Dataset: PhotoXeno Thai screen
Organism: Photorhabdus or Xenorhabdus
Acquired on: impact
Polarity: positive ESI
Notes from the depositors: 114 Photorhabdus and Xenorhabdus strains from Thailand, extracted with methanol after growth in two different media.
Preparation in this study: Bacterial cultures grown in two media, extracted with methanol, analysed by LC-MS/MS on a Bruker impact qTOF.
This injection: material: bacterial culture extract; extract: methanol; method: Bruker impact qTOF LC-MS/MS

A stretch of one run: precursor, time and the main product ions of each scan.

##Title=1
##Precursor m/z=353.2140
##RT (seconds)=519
|Peak m/z|RelativeIntensity|
|---|---|
|95.0845|25|
|96.0798|9|
|97.0745|9|
|105.0671|12|
|111.0421|11|
|112.0740|10|
|127.0391|9|
|129.1014|62|
|136.9736|15|
|144.0814|26|
|155.1423|13|
|160.0842|11|
|240.1778|12|
|246.1338|100|

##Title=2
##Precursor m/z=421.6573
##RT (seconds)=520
|Peak m/z|RelativeIntensity|
|---|---|
|129.1024|2|
|134.0266|5|
|363.9357|2|
|406.6571|2|
|409.9821|2|
|410.9873|4|
|411.3172|3|
|414.9854|6|
|415.3199|4|
|415.6555|6|
|415.9871|8|
|416.3211|6|
|416.6577|2|
|421.6609|100|

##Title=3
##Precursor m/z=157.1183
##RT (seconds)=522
|Peak m/z|RelativeIntensity|
|---|---|
|100.9420|19|
|102.0483|15|
|103.0528|22|
|105.0440|15|
|106.9902|12|
|115.0522|65|
|117.0575|21|
|117.0673|35|
|117.9384|14|
|128.0622|17|
|142.0626|11|
|143.0729|14|
|144.0818|100|
|155.0626|11|

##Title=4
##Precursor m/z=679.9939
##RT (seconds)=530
|Peak m/z|RelativeIntensity|
|---|---|
|99.0795|11|
|102.0662|68|
|117.0905|16|
|124.0800|63|
|133.0854|100|
|144.0763|28|
|146.0930|29|
|155.0990|17|
|166.0900|23|
|168.1065|13|
|177.1123|50|
|188.1037|12|
|210.1165|11|
|221.1382|12|

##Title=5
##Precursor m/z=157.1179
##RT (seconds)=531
|Peak m/z|RelativeIntensity|
|---|---|
|101.0106|11|
|104.0475|10|
|106.9981|15|
|115.0247|11|
|116.0543|9|
|116.9263|8|
|116.9754|12|
|117.0558|17|
|117.0722|13|
|130.0462|8|
|131.0608|9|
|132.0940|8|
|143.0730|25|
|144.0808|100|

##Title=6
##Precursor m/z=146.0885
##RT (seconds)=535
|Peak m/z|RelativeIntensity|
|---|---|
|102.0450|17|
|103.0519|100|
|104.0548|18|
|115.0526|26|
|116.0600|14|
|116.9069|19|
|117.0562|20|
|117.0701|12|
|117.0966|10|
|127.0523|10|
|134.9243|12|
|142.0668|11|
|143.0751|10|
|144.0800|20|

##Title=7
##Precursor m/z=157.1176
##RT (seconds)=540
|Peak m/z|RelativeIntensity|
|---|---|
|100.9806|16|
|105.0315|19|
|108.9882|14|
|111.0007|15|
|115.0534|68|
|116.0591|42|
|117.0693|25|
|118.0597|16|
|124.0981|19|
|127.0555|14|
|130.0641|24|
|143.0721|79|
|144.0795|100|
|155.0588|27|

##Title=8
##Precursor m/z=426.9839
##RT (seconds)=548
|Peak m/z|RelativeIntensity|
|---|---|
|119.0837|5|
|144.0800|5|
|147.0743|5|
|358.9339|4|
|364.9406|21|
|365.2767|5|
|409.9803|10|
|410.3161|8|
|415.6578|100|
|415.9911|69|
|416.3259|26|
|416.6604|8|
|420.3305|5|
|426.9861|57|

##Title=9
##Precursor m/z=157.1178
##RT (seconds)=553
|Peak m/z|RelativeIntensity|
|---|---|
|97.9932|11|
|109.0081|15|
|115.0531|33|
|116.0031|17|
|117.0551|22|
|117.0700|17|
|127.0521|11|
|128.0508|15|
|130.0652|22|
|132.0388|10|
|142.0685|11|
|143.0735|29|
|144.0804|100|
|155.0569|11|

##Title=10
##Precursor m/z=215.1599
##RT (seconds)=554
|Peak m/z|RelativeIntensity|
|---|---|
|98.0590|90|
|102.0349|95|
|109.0620|83|
|110.0724|58|
|110.0963|59|
|112.0408|51|
|113.0238|51|
|114.0352|47|
|125.0339|53|
|134.9533|49|
|146.0386|56|
|154.0727|100|
|158.0938|61|
|211.1431|54|

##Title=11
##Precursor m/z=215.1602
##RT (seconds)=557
|Peak m/z|RelativeIntensity|
|---|---|
|97.9927|26|
|98.0587|100|
|102.0345|20|
|114.0355|24|
|127.0837|20|
|131.9314|25|
|141.1471|30|
|142.0383|22|
|142.0651|24|
|143.1173|22|
|154.0726|32|
|155.1709|24|
|191.0816|19|
|211.1468|41|

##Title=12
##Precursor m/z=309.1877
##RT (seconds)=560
|Peak m/z|RelativeIntensity|
|---|---|
|104.0521|24|
|112.0197|41|
|116.0164|100|
|129.1018|35|
|130.1044|24|
|135.0271|29|
|136.9741|75|
|144.0816|19|
|149.0028|20|
|152.9405|19|
|162.9854|25|
|210.1295|29|
|216.0989|20|
|307.2349|49|

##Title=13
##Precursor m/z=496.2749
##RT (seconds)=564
|Peak m/z|RelativeIntensity|
|---|---|
|102.0661|44|
|124.0796|22|
|133.0847|49|
|144.0798|32|
|145.0846|16|
|166.0917|15|
|174.0751|11|
|177.1123|19|
|312.1552|23|
|418.2064|11|
|425.2373|20|
|450.3097|10|
|466.0120|11|
|496.2753|100|

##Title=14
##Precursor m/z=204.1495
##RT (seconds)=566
|Peak m/z|RelativeIntensity|
|---|---|
|96.9348|9|
|102.0898|18|
|105.0686|100|
|116.0717|11|
|118.0707|9|
|119.0472|10|
|119.0703|9|
|127.0518|11|
|136.0731|14|
|137.0784|17|
|138.0562|10|
|144.0824|11|
|149.0078|8|
|153.8966|8|

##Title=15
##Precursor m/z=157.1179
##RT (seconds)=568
|Peak m/z|RelativeIntensity|
|---|---|
|106.9943|7|
|112.1098|12|
|112.9495|8|
|116.0484|12|
|116.9783|8|
|117.0563|22|
|123.0867|7|
|129.0641|8|
|130.0628|10|
|130.9610|10|
|143.0704|13|
|144.0795|100|
|153.1334|11|
|155.0545|7|

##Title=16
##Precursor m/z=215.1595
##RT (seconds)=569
|Peak m/z|RelativeIntensity|
|---|---|
|98.0598|26|
|99.0632|6|
|102.0910|22|
|128.0738|7|
|134.9545|14|
|138.1272|8|
|138.9676|7|
|144.1373|100|
|144.1646|9|
|145.1404|8|
|154.0736|23|
|165.0660|7|
|191.0839|7|
|211.1444|8|

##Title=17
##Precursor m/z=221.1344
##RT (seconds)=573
|Peak m/z|RelativeIntensity|
|---|---|
|96.9959|22|
|104.0525|47|
|106.0488|15|
|117.0688|15|
|123.0120|23|
|134.9540|35|
|137.9629|15|
|143.0155|19|
|165.0691|17|
|191.0059|20|
|191.0856|100|
|192.0885|24|
|207.0326|32|
|219.1121|18|

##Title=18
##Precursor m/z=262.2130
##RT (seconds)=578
|Peak m/z|RelativeIntensity|
|---|---|
|97.0647|56|
|105.0687|30|
|107.0473|31|
|114.0908|42|
|129.0700|59|
|131.0853|35|
|144.0797|17|
|157.1008|100|
|167.0742|67|
|175.1127|56|
|176.1140|13|
|183.0882|15|
|192.1379|65|
|193.1394|14|

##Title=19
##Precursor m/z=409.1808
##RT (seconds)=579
|Peak m/z|RelativeIntensity|
|---|---|
|95.0848|15|
|129.1013|26|
|134.0262|14|
|134.9835|14|
|144.0799|25|
|195.0647|23|
|209.0796|15|
|253.0215|26|
|271.0320|16|
|323.1471|30|
|346.1948|19|
|405.9878|15|
|407.2517|20|
|409.1837|100|

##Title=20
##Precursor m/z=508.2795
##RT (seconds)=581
|Peak m/z|RelativeIntensity|
|---|---|
|102.0360|2|
|102.0663|3|
|124.0796|4|
|133.0849|6|
|144.0800|2|
|146.0936|2|
|154.0818|4|
|177.1107|2|
|296.1291|9|
|363.2076|2|
|409.2124|29|
|410.2147|4|
|411.2105|2|
|508.2818|100|

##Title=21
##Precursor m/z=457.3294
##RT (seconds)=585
|Peak m/z|RelativeIntensity|
|---|---|
|144.0803|100|
|145.0833|9|
|171.1852|23|
|172.1894|3|
|314.2590|26|
|315.2620|7|
|457.3324|69|

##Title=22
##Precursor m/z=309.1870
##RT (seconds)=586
|Peak m/z|RelativeIntensity|
|---|---|
|95.0845|21|
|98.0963|17|
|104.0620|15|
|106.0734|23|
|129.1012|75|
|130.1056|14|
|134.9546|17|
|136.9742|100|
|144.0797|22|
|155.1409|15|
|162.9831|40|
|176.9977|17|
|228.0699|14|
|295.2582|16|

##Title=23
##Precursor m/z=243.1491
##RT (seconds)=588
|Peak m/z|RelativeIntensity|
|---|---|
|98.0590|34|
|103.0533|41|
|105.0688|100|
|114.0359|52|
|118.9848|14|
|119.0859|16|
|120.0801|68|
|123.0058|21|
|148.9626|16|
|153.8925|21|
|154.0752|29|
|162.9734|13|
|164.9844|14|
|168.9203|13|

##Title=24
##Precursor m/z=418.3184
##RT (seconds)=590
|Peak m/z|RelativeIntensity|
|---|---|
|105.0689|44|
|106.0722|5|
|117.0688|5|
|119.0851|6|
|144.0803|87|
|145.0837|9|
|149.0232|2|
|168.1740|3|
|275.2481|76|
|276.2517|16|
|418.3211|100|

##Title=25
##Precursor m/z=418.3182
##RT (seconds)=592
|Peak m/z|RelativeIntensity|
|---|---|
|105.0689|32|
|106.0714|4|
|117.0686|4|
|129.0998|4|
|144.0800|82|
|145.0821|9|
|149.0233|4|
|154.1594|2|
|168.1750|3|
|275.2480|71|
|276.2508|16|
|405.2910|2|
|416.3172|3|
|418.3217|100|

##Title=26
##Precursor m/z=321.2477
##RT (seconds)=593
|Peak m/z|RelativeIntensity|
|---|---|
|97.9662|15|
|105.0661|10|
|112.0863|10|
|129.1011|42|
|130.0956|9|
|144.0791|13|
|150.9897|10|
|151.0093|10|
|151.0831|9|
|152.9456|9|
|155.0831|10|
|157.1095|10|
|162.9729|19|
|321.2500|100|

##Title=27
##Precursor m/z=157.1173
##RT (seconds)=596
|Peak m/z|RelativeIntensity|
|---|---|
|99.0532|22|
|106.9906|20|
|113.9629|21|
|115.0519|68|
|115.9608|22|
|116.9741|38|
|117.0562|52|
|117.0699|35|
|125.0439|18|
|128.0592|22|
|143.0718|53|
|144.0811|100|
|145.0842|21|
|150.9269|19|

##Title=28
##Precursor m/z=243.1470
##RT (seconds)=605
|Peak m/z|RelativeIntensity|
|---|---|
|98.0593|20|
|103.0521|29|
|104.0573|26|
|105.0690|100|
|112.0205|15|
|114.0361|15|
|120.0790|77|
|121.0828|26|
|123.0066|23|
|137.0710|18|
|154.0747|17|
|162.9739|14|
|168.9217|19|
|175.0336|15|

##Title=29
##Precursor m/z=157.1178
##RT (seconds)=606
|Peak m/z|RelativeIntensity|
|---|---|
|97.9953|20|
|102.0104|15|
|115.0537|44|
|115.9607|14|
|116.0799|12|
|116.9671|18|
|116.9783|19|
|117.0598|15|
|119.0175|14|
|127.0533|36|
|128.0706|12|
|143.0730|52|
|144.0786|100|
|147.9320|12|

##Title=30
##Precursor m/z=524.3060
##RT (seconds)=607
|Peak m/z|RelativeIntensity|
|---|---|
|102.0663|3|
|124.0800|2|
|133.0849|2|
|154.0832|2|
|294.1466|2|
|312.1564|12|
|313.1598|2|
|379.2359|3|
|409.2108|2|
|425.2407|30|
|426.2448|7|
|427.2485|1|
|522.2963|6|
|524.3090|100|

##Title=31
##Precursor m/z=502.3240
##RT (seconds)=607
|Peak m/z|RelativeIntensity|
|---|---|
|120.0798|100|
|125.0953|31|
|174.1276|11|
|185.1645|16|
|188.1433|20|
|231.1700|23|
|244.1694|57|
|262.1797|30|
|272.1641|22|
|287.2122|11|
|290.1750|42|
|361.2480|13|
|403.2590|15|
|474.3324|34|

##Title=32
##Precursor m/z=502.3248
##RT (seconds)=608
|Peak m/z|RelativeIntensity|
|---|---|
|120.0799|100|
|125.0952|38|
|142.1218|9|
|185.1648|11|
|188.1429|20|
|231.1699|24|
|244.1693|57|
|262.1800|34|
|272.1643|26|
|287.2118|15|
|290.1754|41|
|361.2481|15|
|403.2596|14|
|474.3324|35|

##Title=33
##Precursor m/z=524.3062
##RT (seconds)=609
|Peak m/z|RelativeIntensity|
|---|---|
|102.0662|3|
|124.0795|1|
|133.0848|3|
|154.0826|2|
|294.1463|2|
|296.1292|1|
|312.1567|11|
|313.1592|2|
|379.2346|3|
|409.2131|5|
|425.2410|26|
|426.2446|7|
|522.2966|13|
|524.3091|100|

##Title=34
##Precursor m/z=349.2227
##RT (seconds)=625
|Peak m/z|RelativeIntensity|
|---|---|
|105.0359|4|
|105.0777|4|
|110.9378|10|
|118.0715|4|
|130.0830|4|
|136.9733|6|
|137.0297|6|
|144.0799|66|
|150.9887|5|
|151.9818|10|
|176.9989|5|
|195.1289|5|
|278.2733|4|
|349.2242|100|

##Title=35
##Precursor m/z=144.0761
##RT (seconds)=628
|Peak m/z|RelativeIntensity|
|---|---|
|101.0381|3|
|102.0450|5|
|103.0534|9|
|115.0533|100|
|116.0574|14|
|117.0570|68|
|118.0619|10|
|126.0461|5|
|127.0536|13|
|128.0516|5|
|129.0553|5|
|132.0685|2|
|141.0551|3|
|142.0652|27|

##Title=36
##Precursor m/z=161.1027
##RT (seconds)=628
|Peak m/z|RelativeIntensity|
|---|---|
|103.0520|15|
|105.0316|9|
|105.0682|20|
|115.0537|56|
|116.0507|12|
|117.0674|27|
|128.0484|12|
|130.0627|23|
|142.0626|9|
|143.0727|31|
|144.0440|9|
|144.0810|100|
|145.0009|12|
|145.0861|13|

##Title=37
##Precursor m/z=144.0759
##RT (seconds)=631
|Peak m/z|RelativeIntensity|
|---|---|
|102.0440|9|
|105.0421|7|
|115.0537|84|
|116.0586|19|
|117.0556|74|
|118.0627|18|
|118.9654|6|
|126.0469|17|
|127.0525|10|
|128.0478|26|
|131.0476|9|
|137.9240|11|
|142.0632|12|
|144.0795|100|

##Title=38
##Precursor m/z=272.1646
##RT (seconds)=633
|Peak m/z|RelativeIntensity|
|---|---|
|100.0214|14|
|106.0659|16|
|126.9669|12|
|143.0389|12|
|144.0800|24|
|167.0720|35|
|168.0767|13|
|176.9962|30|
|180.0810|100|
|180.1772|14|
|197.1075|15|
|197.1284|27|
|226.1614|19|
|272.1664|39|

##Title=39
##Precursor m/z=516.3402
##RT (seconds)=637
|Peak m/z|RelativeIntensity|
|---|---|
|120.0799|100|
|125.0954|33|
|188.1431|34|
|199.1808|10|
|244.1698|55|
|245.1836|23|
|262.1801|31|
|272.1648|23|
|290.1747|38|
|301.2278|14|
|375.2636|17|
|403.2595|20|
|488.3480|33|
|489.3511|9|

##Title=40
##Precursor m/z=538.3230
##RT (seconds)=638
|Peak m/z|RelativeIntensity|
|---|---|
|102.0662|8|
|117.0904|1|
|124.0794|6|
|133.0856|8|
|146.0934|2|
|154.0831|1|
|177.1122|3|
|294.1448|2|
|312.1565|10|
|313.1597|2|
|379.2352|2|
|425.2410|23|
|426.2447|6|
|538.3243|100|

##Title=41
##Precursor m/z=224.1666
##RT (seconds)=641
|Peak m/z|RelativeIntensity|
|---|---|
|96.0076|21|
|105.0665|16|
|115.0514|18|
|118.0638|15|
|132.9413|16|
|159.9552|16|
|162.9464|37|
|163.0387|15|
|168.9481|16|
|172.1698|100|
|180.0717|15|
|180.1615|18|
|181.0919|18|
|192.0913|26|

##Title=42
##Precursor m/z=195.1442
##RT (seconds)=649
|Peak m/z|RelativeIntensity|
|---|---|
|98.0459|21|
|98.0592|83|
|100.0740|34|
|106.9902|21|
|107.0103|21|
|107.0469|51|
|116.9716|21|
|124.0933|19|
|124.1117|25|
|136.1028|31|
|141.1110|19|
|153.0675|42|
|154.0716|100|
|169.1364|39|

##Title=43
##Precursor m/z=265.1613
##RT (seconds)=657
|Peak m/z|RelativeIntensity|
|---|---|
|98.9815|2|
|103.0535|13|
|105.0438|4|
|105.0689|100|
|106.0725|15|
|133.9515|2|
|146.9445|3|
|160.1305|2|

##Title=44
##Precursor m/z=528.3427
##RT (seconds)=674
|Peak m/z|RelativeIntensity|
|---|---|
|102.0661|81|
|104.0519|42|
|120.0802|42|
|124.0802|60|
|124.1102|29|
|133.0858|100|
|146.0925|26|
|153.1268|43|
|170.1537|27|
|177.1137|29|
|237.1965|34|
|302.1781|46|
|452.3460|48|
|500.3494|25|

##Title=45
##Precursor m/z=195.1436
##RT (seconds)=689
|Peak m/z|RelativeIntensity|
|---|---|
|98.0591|100|
|99.0623|20|
|100.0744|26|
|107.0472|45|
|109.0034|23|
|117.9581|17|
|124.1113|43|
|125.0740|20|
|129.0576|24|
|135.0437|21|
|136.0736|18|
|154.0740|27|
|155.0759|18|
|169.1341|20|

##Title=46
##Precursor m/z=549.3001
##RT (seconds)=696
|Peak m/z|RelativeIntensity|
|---|---|
|102.0665|15|
|122.0260|24|
|124.0800|11|
|133.0851|14|
|151.9824|7|
|153.9985|8|
|155.1431|8|
|177.9988|14|
|224.1645|14|
|241.0313|26|
|274.1470|100|
|275.1505|16|
|276.1623|22|
|395.1664|34|

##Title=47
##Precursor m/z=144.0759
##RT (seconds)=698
|Peak m/z|RelativeIntensity|
|---|---|
|103.0527|8|
|104.0498|3|
|115.0534|100|
|116.0600|18|
|117.0565|52|
|117.0686|35|
|118.0654|9|
|119.0715|3|
|127.0528|10|
|128.0485|12|
|129.0441|6|
|140.0527|3|
|142.0653|22|
|144.0798|75|

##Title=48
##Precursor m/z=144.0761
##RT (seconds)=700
|Peak m/z|RelativeIntensity|
|---|---|
|102.0469|7|
|103.0507|7|
|105.0446|4|
|115.0536|100|
|116.0596|13|
|117.0568|50|
|117.0684|39|
|118.0630|7|
|127.0538|16|
|128.0505|12|
|129.0521|7|
|141.0569|5|
|142.0648|20|
|144.0798|55|

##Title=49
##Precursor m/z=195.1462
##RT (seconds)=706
|Peak m/z|RelativeIntensity|
|---|---|
|98.0591|100|
|100.0756|23|
|100.9675|11|
|102.0878|19|
|107.0467|33|
|113.9403|12|
|116.9687|18|
|118.0632|19|
|123.0795|11|
|125.1151|15|
|125.9634|14|
|153.9216|12|
|154.0733|41|
|169.1419|20|

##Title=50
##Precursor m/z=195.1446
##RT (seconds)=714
|Peak m/z|RelativeIntensity|
|---|---|
|98.0581|100|
|100.0739|35|
|107.0479|13|
|120.0735|16|
|121.0751|16|
|124.1091|26|
|126.9813|16|
|133.0631|17|
|137.9628|19|
|142.1576|19|
|154.0729|21|
|169.1341|14|
|180.0991|15|
|192.0927|13|

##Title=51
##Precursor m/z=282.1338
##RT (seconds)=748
|Peak m/z|RelativeIntensity|
|---|---|
|199.0772|10|
|200.0822|16|
|201.0915|10|
|207.0918|28|
|208.0989|16|
|209.1082|11|
|214.1012|19|
|215.1069|35|
|221.1082|11|
|222.1156|84|
|223.1198|18|
|229.1231|29|
|231.1207|28|
|252.1259|100|

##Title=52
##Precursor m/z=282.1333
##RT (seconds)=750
|Peak m/z|RelativeIntensity|
|---|---|
|200.0851|11|
|201.0917|7|
|207.0924|25|
|208.0988|10|
|214.0995|21|
|215.1063|19|
|221.1076|7|
|222.1153|61|
|223.1201|17|
|229.1232|21|
|231.1202|17|
|243.1206|14|
|252.1261|100|
|253.1288|8|
